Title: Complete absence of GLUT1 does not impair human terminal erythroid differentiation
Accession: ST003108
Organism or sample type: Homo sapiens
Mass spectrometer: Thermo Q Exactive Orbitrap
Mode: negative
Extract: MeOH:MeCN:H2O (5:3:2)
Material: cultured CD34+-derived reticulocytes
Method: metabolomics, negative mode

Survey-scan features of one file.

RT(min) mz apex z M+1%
4.09 258.9422 4.8e3 - -
4.10 196.9025 6.1e3 - -
4.10 254.9262 2.0e3 - -
4.10 344.8557 2.0e3 - -
4.11 156.9539 4.9e3 - -
4.11 256.8655 2.3e3 - -
4.11 155.9458 2.1e3 - -
4.11 248.9966 3.8e3 - -
4.11 276.9428 2.8e3 - -
4.11 197.0036 2.0e3 - -
4.13 216.0172 3.3e3 - -
4.13 596.1008 2.9e3 - -
4.13 304.9641 2.3e3 - -
4.13 136.8975 2.2e3 - -
4.13 216.0542 2.1e3 - -
4.13 320.0623 1.5e3 - -
4.14 135.0493 2.1e3 - -
4.14 136.9608 2.0e3 - -
4.14 256.9204 1.4e3 - -
4.14 522.0826 1.3e3 - -
4.15 278.9318 1.9e3 - -
4.15 213.0552 1.8e3 - -
4.15 372.9268 1.8e3 - -
4.16 324.9139 1.8e3 - -
4.17 188.9708 2.0e3 - -
4.17 189.0297 1.7e3 - -
4.18 78.9585 1.3e3 - -
4.19 747.1359 1.8e3 - -
4.19 241.0625 1.6e3 - -
4.19 196.9282 1.6e3 - -
4.19 108.0197 1.5e3 - -
4.20 671.0992 2.1e3 - -
4.20 212.8489 1.7e3 - -
4.20 225.1855 1.4e3 - -
4.20 154.9950 1.4e3 - -
4.21 221.1210 1.8e3 - -
4.22 463.1133 2.0e3 - -
4.22 125.0594 1.8e3 - -
4.23 118.9255 1.0e4 - -
4.23 111.0437 2.0e3 - -
4.23 131.0156 1.9e3 - -
4.23 97.0392 1.4e3 - -
4.23 238.8355 1.4e3 - -
4.23 314.9278 1.4e3 - -
4.23 241.8697 1.4e3 - -
4.23 377.0038 2.0e3 - -
4.23 227.1648 1.7e3 - -
4.23 314.8854 1.6e3 - -
4.23 299.0438 1.4e3 - -
4.23 163.0219 1.3e3 - -
4.24 78.9173 4.9e3 - -
4.24 80.9152 4.8e3 - -
4.24 74.9892 2.2e3 - -
4.24 171.0653 2.2e3 - -
4.24 241.1806 1.9e3 - -
4.24 640.1285 1.9e3 - -
4.25 140.9848 3.3e3 - -
4.25 136.8975 1.8e3 - -
4.25 259.8529 1.6e3 - -
4.25 141.0544 1.3e3 - -
4.26 126.9036 2.5e3 - -
4.26 88.0024 1.6e3 - -
4.27 803.1058 2.4e3 - -
4.27 274.8627 2.4e3 - -
4.27 99.0436 2.1e3 - -
4.27 144.0735 1.7e3 - -
4.27 656.1601 1.5e3 - -
4.28 134.0234 1.9e3 - -
4.28 116.0784 1.3e3 - -
4.29 350.8384 1.7e3 - -
4.29 258.9134 1.2e3 - -
4.29 199.0968 1.8e3 - -
4.29 177.8590 1.8e3 - -
4.29 581.1404 1.7e3 - -
4.29 817.1582 1.2e3 - -
4.30 115.0750 1.8e4 - -
4.30 122.0233 6.6e3 - -
4.30 268.8600 3.0e3 - -
4.30 208.0972 1.6e3 - -
4.30 144.9222 1.4e3 - -
4.30 320.8616 1.4e3 - -
4.30 182.8607 1.3e3 - -
4.30 416.8411 1.3e3 - -
4.30 158.9429 1.3e3 - -
4.30 100.9244 1.2e3 - -
4.31 276.9428 1.8e3 - -
4.31 96.9867 1.4e3 - -
4.31 184.8745 1.2e3 - -
4.31 190.8875 1.2e3 - -
4.32 234.9235 1.7e3 - -
4.32 172.1414 1.5e3 - -
4.33 158.8919 9.7e3 - -
4.33 236.8612 2.2e3 - -
4.33 158.9379 1.7e3 - -
4.33 182.8557 1.4e3 - -
4.34 158.9493 1.5e3 - -
4.34 201.0761 1.2e3 - -
4.35 177.9851 2.0e3 - -
4.35 222.8713 1.8e3 - -
4.35 140.0340 1.4e3 - -
